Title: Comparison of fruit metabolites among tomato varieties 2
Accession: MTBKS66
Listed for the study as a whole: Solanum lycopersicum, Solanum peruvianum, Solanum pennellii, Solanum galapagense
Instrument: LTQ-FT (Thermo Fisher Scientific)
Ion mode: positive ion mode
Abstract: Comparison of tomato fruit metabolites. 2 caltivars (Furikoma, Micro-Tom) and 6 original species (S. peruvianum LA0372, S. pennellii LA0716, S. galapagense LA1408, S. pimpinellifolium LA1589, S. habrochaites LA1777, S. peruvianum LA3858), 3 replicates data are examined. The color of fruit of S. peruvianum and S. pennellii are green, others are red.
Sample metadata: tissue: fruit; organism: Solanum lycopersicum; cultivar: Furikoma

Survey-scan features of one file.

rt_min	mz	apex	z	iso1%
11.34	391.284	1.1e4	-	-
11.36	359.747	7.2e3	-	-
11.40	469.353	1.7e4	-	-
11.40	551.351	1.1e4	-	-
11.40	1146.751	7.0e3	-	-
11.40	545.944	3.8e3	-	-
11.43	811.938	3.8e3	-	-
11.46	249.206	3.1e4	-	-
11.46	324.207	1.5e4	-	-
11.46	391.284	1.1e4	-	-
11.46	142.097	6.7e3	-	-
11.49	266.232	2.1e4	-	-
11.49	364.065	1.8e4	-	-
11.49	235.205	2.0e3	-	-
11.53	249.206	3.6e4	-	-
11.53	245.076	2.1e4	-	-
11.53	359.751	7.0e3	-	-
11.56	1101.662	6.7e3	-	-
11.59	810.432	1.3e4	-	-
11.59	541.281	1.2e4	-	-
11.59	239.212	6.4e3	-	-
11.62	376.045	7.6e3	-	-
11.62	143.118	7.4e3	-	-
11.62	171.077	5.8e3	-	-
11.65	198.185	1.4e4	-	-
11.65	819.414	7.5e3	-	-
11.65	1495.775	6.1e3	-	-
11.65	540.936	4.8e3	-	-
11.68	252.217	1.2e4	-	-
11.72	294.264	2.4e4	-	-
11.72	286.100	2.1e4	-	-
11.72	810.933	8.5e3	-	-
11.75	382.029	9.6e3	-	-
11.75	246.078	4.8e3	-	-
11.75	294.266	3.5e3	-	-
11.78	378.045	5.6e3	-	-
11.78	379.032	5.5e3	-	-
11.78	1123.678	5.5e3	-	-
11.78	378.045	3.7e3	-	-
11.81	469.353	2.3e4	-	-
